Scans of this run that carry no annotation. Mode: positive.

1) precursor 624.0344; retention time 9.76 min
m_z: [125.991, 269.934, 289.942, 331.954, 351.958, 393.970, 413.975, 415.971, 455.988, 457.989, 475.997, 477.990, 540.005, 541.008, 558.014, 559.010, 622.029, 624.029]
y: [15, 14, 19, 23, 21, 41, 27, 36, 30, 14, 35, 59, 158, 30, 56, 15, 1000, 34]

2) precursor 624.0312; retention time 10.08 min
m_z: [292.927, 311.946, 329.948, 331.955, 351.960, 393.970, 395.966, 413.978, 415.972, 455.986, 457.982, 475.991, 477.989, 540.006, 541.013, 558.020, 622.028, 624.027]
y: [25, 25, 23, 33, 22, 54, 23, 30, 52, 49, 25, 83, 77, 190, 28, 82, 1000, 51]

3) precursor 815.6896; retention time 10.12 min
m_z: [111.043, 149.129, 182.055, 184.073, 185.079, 239.143, 344.299, 422.176, 545.944, 558.091, 592.989, 628.551, 629.556, 630.545, 631.558, 631.568, 633.582, 643.965]
y: [66, 105, 77, 1000, 179, 79, 67, 65, 71, 74, 72, 77, 120, 100, 88, 105, 106, 79]

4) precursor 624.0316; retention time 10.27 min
m_z: [289.942, 291.937, 329.955, 331.955, 351.957, 373.962, 393.973, 413.973, 415.974, 455.986, 457.978, 475.995, 477.988, 540.006, 541.004, 558.017, 622.029, 624.031]
y: [27, 15, 19, 35, 29, 16, 38, 29, 28, 33, 17, 49, 62, 143, 41, 76, 1000, 33]

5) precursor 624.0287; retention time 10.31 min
m_z: [267.938, 269.933, 289.941, 331.948, 336.944, 351.957, 393.967, 413.972, 415.969, 455.985, 475.990, 477.983, 540.002, 540.994, 558.010, 559.011, 622.025, 624.022]
y: [15, 16, 20, 25, 15, 21, 52, 49, 22, 29, 35, 80, 127, 24, 59, 21, 1000, 30]

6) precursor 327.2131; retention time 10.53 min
m_z: [107.077, 120.929, 121.098, 128.055, 148.984, 162.967, 165.154, 172.024, 196.962, 212.876, 215.879, 230.883, 233.889, 235.900, 259.880, 283.895, 325.197, 327.212]
y: [109, 94, 119, 110, 105, 99, 97, 97, 169, 152, 100, 96, 99, 107, 97, 96, 256, 1000]

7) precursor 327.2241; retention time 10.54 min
m_z: [109.102, 123.116, 136.113, 141.074, 150.020, 163.145, 179.096, 187.109, 188.126, 210.878, 214.129, 229.214, 233.936, 257.925, 269.121, 282.263, 325.202, 327.225]
y: [108, 64, 56, 54, 62, 61, 55, 63, 57, 81, 55, 56, 74, 59, 54, 55, 87, 1000]

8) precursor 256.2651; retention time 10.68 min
m_z: [95.088, 105.004, 109.067, 114.974, 115.965, 120.101, 123.124, 130.074, 131.092, 158.156, 172.167, 174.003, 185.885, 189.010, 190.132, 215.889, 240.161, 256.263]
y: [120, 123, 115, 120, 181, 123, 118, 125, 118, 123, 120, 127, 204, 120, 131, 122, 168, 1000]

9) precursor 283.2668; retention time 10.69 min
m_z: [93.069, 95.088, 107.088, 109.104, 119.084, 133.105, 135.119, 145.101, 157.101, 159.080, 187.112, 199.158, 201.129, 210.888, 225.168, 229.161, 242.163, 243.180]
y: [570, 677, 613, 516, 640, 753, 661, 624, 645, 909, 591, 764, 1000, 661, 516, 640, 532, 645]

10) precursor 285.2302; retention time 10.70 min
m_z: [93.073, 105.074, 109.103, 121.103, 131.092, 143.090, 149.137, 157.102, 159.083, 171.093, 171.116, 173.143, 177.133, 187.120, 201.137, 216.896, 283.220, 285.231]
y: [131, 94, 156, 91, 149, 132, 94, 144, 124, 91, 148, 143, 171, 107, 103, 134, 127, 1000]

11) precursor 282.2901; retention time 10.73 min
m_z: [97.069, 97.107, 107.090, 109.108, 117.077, 128.037, 131.094, 135.122, 145.104, 147.086, 149.031, 150.038, 157.106, 185.143, 197.138, 199.117, 213.134, 239.187]
y: [519, 481, 444, 473, 522, 366, 560, 432, 453, 424, 1000, 601, 473, 448, 514, 448, 494, 453]

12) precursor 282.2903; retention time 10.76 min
m_z: [97.105, 111.083, 121.109, 142.084, 155.092, 159.085, 159.119, 171.087, 173.104, 185.139, 197.143, 227.146, 228.903, 233.920, 241.169, 243.185, 267.218, 282.290]
y: [479, 767, 646, 629, 646, 796, 533, 527, 557, 497, 569, 545, 539, 701, 581, 767, 1000, 635]

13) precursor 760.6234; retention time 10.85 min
m_z: [97.103, 98.994, 125.004, 183.799, 184.083, 185.087, 339.307, 340.317, 352.317, 420.341, 421.347, 577.555, 578.551, 579.572, 617.621, 619.621, 758.602, 760.625]
y: [28, 40, 30, 33, 1000, 137, 147, 38, 29, 32, 37, 78, 49, 37, 31, 33, 37, 83]

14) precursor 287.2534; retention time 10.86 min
m_z: [107.092, 109.109, 119.092, 135.088, 135.127, 143.094, 145.108, 147.124, 161.142, 165.133, 173.143, 199.158, 229.213, 231.186, 269.242, 285.240, 285.316, 287.253]
y: [244, 170, 201, 245, 204, 229, 265, 221, 196, 152, 211, 213, 185, 188, 152, 249, 173, 1000]

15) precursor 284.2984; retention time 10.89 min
m_z: [111.083, 131.086, 134.097, 135.080, 135.119, 143.092, 147.119, 149.099, 159.085, 169.102, 173.099, 177.131, 187.151, 198.140, 213.171, 242.172, 269.233, 284.299]
y: [348, 284, 435, 489, 402, 302, 372, 288, 312, 274, 270, 300, 296, 266, 376, 332, 405, 1000]

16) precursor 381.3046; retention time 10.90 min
m_z: [95.084, 105.074, 109.104, 112.129, 116.067, 123.118, 127.116, 149.136, 205.200, 209.200, 214.256, 277.285, 298.286, 321.338, 338.356, 339.243, 363.329, 379.283]
y: [465, 582, 845, 698, 504, 488, 558, 496, 713, 1000, 644, 504, 496, 791, 729, 597, 473, 535]

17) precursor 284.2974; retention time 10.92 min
m_z: [119.090, 121.102, 135.082, 135.118, 147.120, 155.085, 159.123, 161.133, 173.136, 183.122, 189.168, 190.141, 203.145, 231.170, 241.200, 269.235, 282.238, 284.300]
y: [229, 281, 256, 305, 268, 234, 375, 285, 246, 268, 324, 281, 366, 271, 302, 249, 424, 1000]

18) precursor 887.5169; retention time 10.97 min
m_z: [97.098, 121.094, 123.113, 147.109, 184.067, 203.172, 283.006, 287.230, 341.290, 342.292, 363.275, 395.289, 605.529, 625.488, 627.505, 628.509, 629.521, 885.509]
y: [108, 123, 115, 114, 204, 226, 654, 110, 713, 130, 143, 151, 150, 116, 1000, 421, 469, 199]

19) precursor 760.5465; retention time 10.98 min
m_z: [107.080, 121.096, 124.993, 149.121, 155.000, 184.065, 185.065, 263.218, 265.243, 312.315, 313.264, 339.274, 340.276, 367.305, 420.299, 577.489, 619.582, 758.524]
y: [30, 39, 74, 41, 34, 1000, 90, 34, 37, 33, 64, 105, 56, 34, 39, 148, 40, 44]

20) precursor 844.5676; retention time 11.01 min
m_z: [184.065, 185.069, 247.228, 265.243, 339.285, 341.289, 395.339, 397.362, 655.488, 655.550, 656.532, 657.542, 659.566, 659.679, 660.576, 661.580, 662.589, 663.581]
y: [1000, 85, 101, 82, 125, 74, 74, 70, 96, 80, 104, 182, 417, 73, 217, 306, 213, 80]

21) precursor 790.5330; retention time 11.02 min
m_z: [95.082, 121.095, 135.112, 137.127, 155.007, 184.067, 185.071, 247.233, 265.242, 267.263, 339.276, 341.294, 352.272, 603.511, 604.514, 605.528, 606.533, 607.536]
y: [44, 41, 54, 34, 53, 198, 34, 46, 92, 96, 82, 65, 86, 125, 45, 1000, 432, 98]

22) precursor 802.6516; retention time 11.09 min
m_z: [125.001, 184.075, 185.080, 186.080, 265.251, 338.268, 339.294, 603.534, 605.561, 617.542, 619.568, 620.552, 658.586, 659.607, 660.605, 661.610, 662.632, 663.625]
y: [70, 1000, 83, 93, 60, 61, 80, 72, 106, 57, 128, 72, 62, 148, 89, 391, 155, 91]

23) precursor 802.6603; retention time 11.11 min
m_z: [95.090, 109.105, 125.005, 184.079, 184.115, 185.087, 265.259, 267.270, 397.403, 605.565, 606.571, 619.581, 620.601, 659.622, 660.611, 661.636, 662.644, 663.643]
y: [196, 108, 87, 1000, 109, 110, 246, 124, 77, 168, 80, 118, 92, 191, 120, 323, 241, 101]

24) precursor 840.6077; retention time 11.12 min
m_z: [120.968, 184.080, 208.007, 239.244, 267.281, 341.315, 577.548, 578.547, 579.551, 652.571, 653.576, 654.571, 655.586, 656.586, 657.599, 658.625, 659.624, 837.713]
y: [118, 1000, 186, 160, 126, 192, 233, 191, 196, 199, 177, 171, 682, 249, 217, 126, 239, 115]

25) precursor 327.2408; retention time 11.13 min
m_z: [95.092, 103.058, 109.111, 115.973, 117.957, 120.946, 132.096, 165.158, 212.900, 232.873, 238.891, 240.882, 244.888, 245.037, 245.255, 247.257, 282.207, 285.296]
y: [587, 596, 692, 596, 634, 741, 634, 606, 634, 596, 654, 644, 673, 606, 596, 587, 673, 1000]

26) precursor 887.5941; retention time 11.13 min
m_z: [119.090, 123.118, 203.187, 204.194, 268.284, 269.241, 283.028, 341.316, 342.323, 395.328, 605.570, 606.574, 625.549, 627.554, 628.555, 629.567, 630.574, 887.585]
y: [132, 129, 118, 117, 117, 207, 819, 698, 168, 152, 212, 303, 121, 1000, 506, 500, 147, 244]

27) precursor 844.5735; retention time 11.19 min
m_z: [95.078, 111.114, 124.994, 135.112, 184.066, 185.066, 265.246, 321.300, 395.345, 580.535, 605.532, 606.536, 655.549, 656.550, 659.571, 660.573, 661.582, 662.580]
y: [80, 84, 80, 105, 1000, 148, 135, 121, 77, 71, 82, 109, 137, 104, 782, 217, 609, 161]

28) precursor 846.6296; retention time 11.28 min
m_z: [109.099, 113.134, 184.075, 185.074, 265.254, 323.326, 339.294, 352.286, 426.951, 473.183, 475.180, 605.549, 606.559, 659.602, 660.599, 661.615, 662.620, 756.468]
y: [133, 104, 1000, 428, 177, 138, 217, 204, 160, 118, 163, 175, 139, 405, 509, 893, 678, 117]

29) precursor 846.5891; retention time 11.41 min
m_z: [101.093, 111.074, 135.117, 184.067, 185.070, 186.072, 265.240, 321.294, 339.272, 479.766, 605.525, 606.526, 659.570, 660.575, 661.590, 661.696, 662.595, 762.960]
y: [156, 136, 136, 1000, 136, 145, 222, 156, 218, 141, 149, 262, 856, 611, 965, 156, 276, 136]

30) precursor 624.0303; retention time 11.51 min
m_z: [204.971, 289.938, 290.924, 331.951, 353.955, 393.971, 411.978, 415.970, 455.988, 475.996, 477.988, 540.003, 541.013, 558.015, 559.030, 621.886, 622.030, 624.030]
y: [20, 31, 18, 48, 23, 24, 19, 24, 38, 52, 105, 162, 22, 57, 23, 19, 1000, 32]

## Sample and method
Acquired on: maXis
Method: aqueous extract, maXis
Run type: blank
Title: Human dataset
